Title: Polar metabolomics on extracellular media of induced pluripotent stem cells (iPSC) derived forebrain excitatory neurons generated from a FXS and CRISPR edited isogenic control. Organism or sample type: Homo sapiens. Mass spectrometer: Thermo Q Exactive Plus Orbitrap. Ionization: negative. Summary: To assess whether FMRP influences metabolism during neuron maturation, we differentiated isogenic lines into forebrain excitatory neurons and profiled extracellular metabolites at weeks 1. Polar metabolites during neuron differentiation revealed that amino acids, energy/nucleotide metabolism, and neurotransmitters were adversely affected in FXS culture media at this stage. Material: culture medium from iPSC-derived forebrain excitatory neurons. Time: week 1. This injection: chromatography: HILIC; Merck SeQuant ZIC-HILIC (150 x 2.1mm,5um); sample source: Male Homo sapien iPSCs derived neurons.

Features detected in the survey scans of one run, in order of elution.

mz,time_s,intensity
241.084,311,1.8e5
242.104,311,1.7e5
172.070,311,1.6e5
223.073,311,1.6e5
89.020,311,1.6e5
226.073,311,1.5e5
251.106,311,1.5e5
203.057,311,1.4e5
197.083,311,1.4e5
154.061,311,1.3e5
95.060,311,1.2e5
278.116,311,1.1e5
178.073,311,9.6e4
231.100,311,9.2e4
206.068,311,9.0e4
238.085,311,8.7e4
208.062,311,8.7e4
246.100,311,8.1e4
188.082,311,8.0e4
199.081,311,7.7e4
271.095,311,7.5e4
281.116,311,7.4e4
215.105,311,7.1e4
256.084,311,7.0e4
280.096,311,7.0e4
217.084,311,6.9e4
192.088,311,6.7e4
192.077,311,6.7e4
176.093,311,6.2e4
145.059,311,6.2e4
93.019,311,6.2e4
180.041,311,6.0e4
194.056,311,5.9e4
123.038,311,5.7e4
149.071,311,5.7e4
171.030,311,5.6e4
265.121,311,5.6e4
174.030,311,5.6e4
306.111,311,5.5e4
124.014,311,5.4e4
112.050,311,5.4e4
308.127,311,5.1e4
271.132,311,4.8e4
260.115,311,4.5e4
256.095,311,4.2e4
347.136,311,4.2e4
322.092,311,4.2e4
247.095,311,4.1e4
297.111,311,4.1e4
310.029,311,3.9e4
309.122,311,3.9e4
125.071,311,3.8e4
277.121,311,3.6e4
287.126,311,3.5e4
172.097,313,1.6e5
108.032,313,1.0e5
123.030,313,9.5e4
214.109,313,8.8e4
195.067,313,7.8e4
116.034,313,6.4e4
92.013,313,5.2e4
189.089,313,5.1e4
121.003,313,4.9e4
163.039,313,4.9e4
168.077,313,4.7e4
222.062,313,4.1e4
232.925,313,3.2e4
79.956,314,4.9e4
90.970,316,1.0e5
350.028,316,7.2e4
248.150,316,6.2e4
288.986,316,5.2e4
270.976,316,7.3e4
154.947,317,7.3e4
194.905,317,6.7e4
228.932,317,5.7e4
151.070,317,5.1e4
172.957,318,1.7e5
186.045,318,1.1e5
71.012,318,1.0e5
115.003,318,6.0e4
215.140,318,4.1e4
120.032,318,3.9e4
73.016,318,3.2e4
162.959,320,1.0e5
317.148,320,7.1e4
122.966,320,5.1e4
312.011,320,4.6e4
257.039,320,3.8e4
89.050,321,1.3e5
100.003,321,6.5e4
206.046,321,6.5e4
168.049,321,5.7e4
93.019,321,4.4e4
157.086,321,4.0e4
89.020,323,3.1e5
123.067,323,7.3e4
224.057,323,5.6e4
171.946,323,5.2e4
137.054,323,5.0e4
252.089,323,4.4e4
215.064,324,1.2e5
88.996,324,9.3e4
207.088,324,8.6e4
119.035,324,7.8e4
141.020,324,7.5e4
283.164,324,6.0e4
100.998,324,5.7e4
126.055,324,5.4e4
125.071,324,4.5e4
188.092,326,2.9e5
205.159,326,1.1e5
265.085,326,5.8e4
84.044,326,5.7e4
165.019,326,5.3e4
285.111,326,4.8e4
221.068,326,4.1e4
258.111,326,3.8e4
248.115,326,3.5e4
222.099,326,3.3e4
222.077,327,1.7e5
130.929,327,5.9e4
365.038,327,3.6e4
76.003,329,2.4e5
211.946,329,1.4e5
299.066,329,7.5e4
171.102,329,5.6e4
519.155,329,6.4e4
244.897,329,5.3e4
236.079,329,3.7e4
121.028,330,2.9e5
117.020,330,2.6e5
166.061,330,2.1e5
122.071,330,1.7e5
170.046,330,1.4e5
115.014,330,1.4e5
257.116,330,1.3e5
158.054,330,1.3e5
118.004,330,1.2e5
142.050,330,1.1e5
178.073,330,1.0e5
180.077,330,1.0e5
197.058,330,9.8e4
164.065,330,9.6e4
217.084,330,9.4e4
147.055,330,9.2e4
186.067,330,9.0e4
207.088,330,8.2e4
122.054,330,8.1e4
135.038,330,7.8e4
220.084,330,7.3e4
187.098,330,7.3e4
134.054,330,7.3e4
231.088,330,7.2e4
173.065,330,7.0e4
216.052,330,7.0e4
176.093,330,7.0e4
88.039,330,6.7e4
199.098,330,6.7e4
93.044,330,6.7e4
199.081,330,6.7e4
189.089,330,6.4e4
180.041,330,6.3e4
139.014,330,6.2e4
176.065,330,6.1e4
158.081,330,6.0e4
148.070,330,5.6e4
236.094,330,5.5e4
262.085,330,5.1e4
126.030,330,5.0e4
190.081,330,4.8e4
145.059,330,4.6e4
205.092,330,4.5e4
96.044,330,4.4e4
262.095,330,4.4e4
141.030,330,4.4e4
163.112,330,3.9e4
160.087,330,3.9e4
178.081,330,3.8e4
299.126,330,3.3e4
411.057,330,9.9e4
530.239,330,4.8e4
103.039,331,1.3e5
735.268,331,5.5e4
96.976,331,4.5e4
196.072,334,3.1e5
180.033,334,7.3e4
337.017,334,5.2e4
297.111,334,3.5e4
275.048,334,3.4e4
229.084,337,1.7e5
106.042,337,1.4e5
267.066,337,8.7e4
208.072,337,8.0e4
226.084,337,6.5e4
237.051,338,2.3e5
93.970,338,8.9e4
130.100,338,6.9e4
165.091,338,6.3e4
260.077,338,5.4e4
